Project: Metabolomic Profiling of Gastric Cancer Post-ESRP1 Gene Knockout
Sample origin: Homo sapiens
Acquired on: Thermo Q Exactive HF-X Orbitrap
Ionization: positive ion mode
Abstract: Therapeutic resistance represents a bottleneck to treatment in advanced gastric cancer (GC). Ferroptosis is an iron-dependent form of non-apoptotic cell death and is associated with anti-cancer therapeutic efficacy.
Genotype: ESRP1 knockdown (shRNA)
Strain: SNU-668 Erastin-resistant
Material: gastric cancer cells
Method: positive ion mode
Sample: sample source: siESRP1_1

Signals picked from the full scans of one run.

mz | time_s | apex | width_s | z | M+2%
353.1156 | 358 | 9.3e5 | 7 | - | -
375.6082 | 358 | 9.1e5 | 3 | - | -
687.2141 | 359 | 1.1e7 | 6 | 1 | 14
588.4305 | 359 | 1.0e7 | 4 | 1 | -
593.3860 | 359 | 5.6e6 | 4 | 1 | -
188.0707 | 359 | 7.7e5 | 10 | - | -
332.0970 | 359 | 5.3e6 | 3 | 1 | -
199.1801 | 359 | 5.0e6 | 3 | - | -
205.0857 | 359 | 2.5e6 | 2 | - | -
261.0517 | 359 | 2.2e6 | 2 | - | -
241.1332 | 359 | 1.8e6 | 2 | - | -
571.4042 | 359 | 1.6e6 | 2 | - | -
323.1332 | 359 | 1.4e6 | 2 | - | -
106.0865 | 359 | 1.1e6 | 10 | - | -
419.1031 | 359 | 9.8e5 | 2 | - | -
191.0700 | 360 | 8.0e6 | 3 | - | -
467.1542 | 360 | 7.7e6 | 2 | 1 | -
291.0706 | 360 | 7.5e6 | 3 | 1 | -
164.0629 | 360 | 6.3e6 | 2 | - | -
327.1182 | 360 | 5.9e6 | 3 | 1 | -
227.0661 | 360 | 5.8e6 | 3 | 1 | -
351.1280 | 360 | 5.3e6 | 3 | 1 | -
147.5397 | 360 | 5.1e6 | 2 | - | -
246.0970 | 360 | 4.9e6 | 3 | - | -
365.1798 | 360 | 4.7e6 | 3 | 1 | -
121.0285 | 360 | 4.5e6 | 3 | - | -
167.0337 | 360 | 4.4e6 | 2 | - | -
190.0496 | 360 | 3.7e6 | 2 | - | -
136.0317 | 360 | 3.6e6 | 2 | - | -
286.0917 | 360 | 3.3e6 | 3 | - | -
267.0598 | 360 | 3.3e6 | 3 | - | -
193.6542 | 360 | 3.2e6 | 15 | - | -
85.0782 | 360 | 2.3e6 | 37 | - | -
304.1024 | 360 | 2.1e6 | 3 | - | -
489.1351 | 360 | 1.9e6 | 2 | - | -
260.1126 | 360 | 1.6e6 | 2 | - | -
283.0335 | 360 | 1.6e6 | 2 | - | -
305.1226 | 360 | 1.6e6 | 2 | - | -
309.0810 | 360 | 1.5e6 | 2 | - | -
344.0503 | 360 | 1.3e6 | 2 | - | -
320.1700 | 360 | 1.2e6 | 2 | - | -
363.0811 | 360 | 1.1e6 | 2 | - | -
265.1281 | 360 | 8.9e5 | 2 | - | -
139.0389 | 360 | 8.5e5 | 2 | - | -
103.1120 | 360 | 1.1e7 | 30 | - | -
505.3333 | 360 | 1.2e6 | 4 | - | -
228.1954 | 360 | 9.7e6 | 3 | 1 | -
211.1802 | 360 | 3.3e6 | 3 | - | -
250.1772 | 360 | 2.8e6 | 3 | - | -
283.1507 | 360 | 2.2e6 | 5 | - | -
417.2771 | 360 | 2.0e6 | 5 | - | -
500.3781 | 360 | 1.7e6 | 2 | - | -
94.0654 | 360 | 1.4e6 | 34 | - | -
329.1925 | 360 | 1.4e6 | 6 | - | -
255.1560 | 360 | 1.0e6 | 3 | - | -
353.2292 | 360 | 9.8e5 | 4 | - | -
406.3517 | 361 | 2.9e6 | 3 | - | -
359.2030 | 361 | 2.4e6 | 9 | - | -
249.1124 | 361 | 1.9e6 | 6 | - | -
264.1928 | 361 | 1.2e6 | 3 | - | -
233.1645 | 361 | 1.0e6 | 3 | - | -
253.1405 | 361 | 9.6e5 | 3 | - | -
241.1136 | 361 | 9.5e5 | 8 | - | -
151.0722 | 361 | 9.4e5 | 8 | - | -
281.1013 | 361 | 6.2e6 | 3 | - | -
246.1044 | 361 | 5.9e6 | 2 | - | -
445.1253 | 361 | 5.8e6 | 3 | 1 | 45
790.3779 | 361 | 5.6e6 | 2 | 1 | -
242.2110 | 361 | 4.8e6 | 3 | - | -
234.5965 | 361 | 4.3e6 | 3 | 2 | -
165.5628 | 361 | 4.2e6 | 2 | 2 | -
226.0925 | 361 | 3.0e6 | 2 | - | -
214.0834 | 361 | 2.8e6 | 3 | - | -
255.6200 | 361 | 2.8e6 | 2 | - | -
646.4721 | 361 | 2.7e6 | 3 | - | -
119.0492 | 361 | 2.6e6 | 3 | - | -
111.0442 | 361 | 2.1e6 | 3 | - | -
472.1441 | 361 | 2.1e6 | 2 | - | -
795.3318 | 361 | 2.0e6 | 2 | - | -
631.2374 | 361 | 2.0e6 | 2 | - | -
651.4280 | 361 | 2.0e6 | 2 | - | -
129.0546 | 361 | 1.9e6 | 3 | - | -
163.1116 | 361 | 1.8e6 | 3 | - | -
83.0496 | 361 | 1.7e6 | 4 | - | -
505.1828 | 361 | 1.5e6 | 2 | - | -
206.0770 | 361 | 1.5e6 | 3 | - | -
85.0288 | 361 | 1.4e6 | 2 | - | -
210.1486 | 361 | 1.4e6 | 3 | - | -
441.0674 | 361 | 8.4e5 | 4 | - | -
488.2631 | 362 | 1.4e7 | 3 | 1 | -
91.0546 | 362 | 1.2e7 | 3 | 1 | -
118.0652 | 362 | 1.1e7 | 3 | 1 | -
474.2838 | 362 | 8.6e6 | 2 | 1 | -
398.1639 | 362 | 7.7e6 | 2 | 2 | -
93.0702 | 362 | 6.1e6 | 3 | - | -
369.1686 | 362 | 6.0e6 | 3 | 1 | -
418.2215 | 362 | 5.1e6 | 4 | 1 | -
225.5913 | 362 | 5.0e6 | 3 | - | -
95.0494 | 362 | 4.0e6 | 3 | - | -
488.2986 | 362 | 2.9e6 | 3 | - | -
147.0650 | 362 | 2.9e6 | 3 | - | -
466.2211 | 362 | 2.2e6 | 3 | - | -
255.1096 | 362 | 2.0e6 | 2 | - | -
228.2682 | 362 | 2.0e6 | 2 | - | -
811.3068 | 362 | 1.3e6 | 2 | - | -
527.2852 | 362 | 1.3e6 | 3 | - | -
272.2577 | 362 | 6.2e6 | 3 | 1 | 76
415.3085 | 362 | 4.5e6 | 22 | - | -
357.2668 | 362 | 1.9e6 | 11 | - | -
131.0855 | 362 | 9.4e5 | 4 | - | -
389.2498 | 362 | 9.1e5 | 17 | - | -
290.2682 | 363 | 8.6e6 | 3 | 1 | -
305.1585 | 363 | 4.6e6 | 3 | - | -
270.3150 | 363 | 3.6e6 | 3 | - | -
111.0204 | 363 | 2.3e6 | 24 | - | -
226.1223 | 363 | 1.9e6 | 2 | - | -
343.1141 | 363 | 1.0e6 | 2 | - | -
393.2850 | 363 | 1.3e7 | 3 | 1 | -
477.3787 | 363 | 1.3e7 | 3 | 1 | -
327.1407 | 363 | 8.4e6 | 3 | 1 | -
477.3425 | 363 | 7.7e6 | 2 | 1 | -
463.3632 | 363 | 6.6e6 | 3 | - | -
215.1573 | 363 | 3.2e6 | 3 | - | -
214.2525 | 363 | 2.8e6 | 3 | - | -
98.5123 | 363 | 2.3e6 | 27 | - | -
200.2370 | 363 | 2.0e6 | 3 | - | -
214.1674 | 363 | 1.6e6 | 11 | - | -
350.2533 | 363 | 1.3e6 | 20 | - | -
186.2214 | 363 | 1.3e6 | 2 | - | -
202.6595 | 363 | 1.1e6 | 3 | - | -
436.3157 | 363 | 1.0e6 | 2 | - | -
443.0646 | 363 | 8.2e5 | 5 | - | -
192.6465 | 363 | 8.0e5 | 3 | - | -
244.2630 | 364 | 6.9e6 | 5 | 1 | -
414.2142 | 364 | 2.4e6 | 4 | - | -
154.9900 | 364 | 1.7e6 | 21 | - | -
381.2507 | 364 | 8.9e5 | 2 | - | -
286.3098 | 364 | 2.9e6 | 3 | - | -
134.0711 | 364 | 2.6e6 | 17 | - | -
332.3152 | 364 | 1.8e6 | 3 | - | -
286.2733 | 364 | 1.7e6 | 5 | - | -
329.0044 | 364 | 1.1e6 | 6 | - | -
212.2369 | 364 | 9.2e5 | 3 | - | -
370.2943 | 365 | 2.6e6 | 3 | - | -
130.0651 | 365 | 9.5e5 | 18 | - | -
446.2525 | 365 | 6.5e6 | 6 | 1 | -
133.0647 | 365 | 2.8e6 | 5 | - | -
269.1715 | 365 | 1.8e6 | 4 | - | -
341.3156 | 365 | 1.6e6 | 2 | - | -
167.1541 | 365 | 1.1e6 | 26 | - | -
303.0557 | 365 | 1.0e6 | 17 | - | -
106.0652 | 365 | 8.9e5 | 7 | - | -
502.3150 | 366 | 1.4e7 | 4 | 1 | 7
219.0938 | 366 | 1.3e7 | 3 | 2 | -
483.1852 | 366 | 1.2e7 | 3 | 1 | 15
426.1952 | 366 | 9.3e6 | 2 | 2 | -
846.4414 | 366 | 8.7e6 | 2 | 1 | -
516.3286 | 366 | 7.9e6 | 3 | 1 | -
239.6069 | 366 | 6.0e6 | 2 | 2 | -
851.3972 | 366 | 5.9e6 | 2 | 1 | -
397.2000 | 366 | 5.8e6 | 3 | 1 | -
295.1170 | 366 | 5.5e6 | 3 | 1 | -
260.1201 | 366 | 4.8e6 | 2 | 2 | -
117.0700 | 366 | 4.2e6 | 4 | - | -
177.1271 | 366 | 3.6e6 | 2 | - | -
104.0624 | 366 | 3.6e6 | 5 | - | -
269.6356 | 366 | 3.5e6 | 2 | 2 | -
84.0782 | 366 | 3.3e6 | 5 | - | -
867.3700 | 366 | 2.8e6 | 2 | - | -
299.1484 | 366 | 2.2e6 | 2 | - | -
531.2727 | 366 | 2.1e6 | 1 | - | -
269.1255 | 366 | 2.1e6 | 2 | - | -
228.0990 | 366 | 2.1e6 | 3 | - | -
500.1752 | 366 | 2.0e6 | 3 | - | -
458.2529 | 366 | 1.3e6 | 4 | - | -
145.1010 | 366 | 1.1e6 | 5 | - | -
414.3200 | 366 | 1.1e6 | 4 | - | -
515.1348 | 366 | 1.1e6 | 2 | - | -
494.2525 | 366 | 7.1e6 | 3 | 1 | -
473.1565 | 366 | 5.3e6 | 3 | 1 | 46
248.6121 | 366 | 3.5e6 | 2 | - | -
495.1521 | 366 | 3.5e6 | 3 | - | -
115.0544 | 366 | 3.0e6 | 3 | - | -
182.0089 | 366 | 2.9e6 | 3 | - | -
172.5706 | 366 | 2.2e6 | 2 | - | -
263.1272 | 366 | 1.6e6 | 3 | - | -
533.2141 | 366 | 1.5e6 | 4 | - | -
141.9585 | 366 | 1.4e6 | 16 | - | -
103.8009 | 366 | 1.4e6 | 4 | - | -
112.0181 | 366 | 9.0e5 | 5 | - | -
200.2008 | 366 | 8.6e5 | 5 | - | -
182.9849 | 367 | 5.4e6 | 26 | - | -
103.0545 | 367 | 2.5e6 | 4 | - | -
174.9531 | 367 | 1.1e6 | 17 | - | -
416.3104 | 367 | 8.6e5 | 5 | - | -
89.0601 | 367 | 8.5e5 | 14 | - | -
390.3568 | 367 | 5.3e6 | 3 | 1 | -
329.1924 | 367 | 1.9e6 | 7 | - | -
311.1820 | 367 | 1.7e6 | 3 | - | -
555.3168 | 367 | 1.7e6 | 6 | - | -
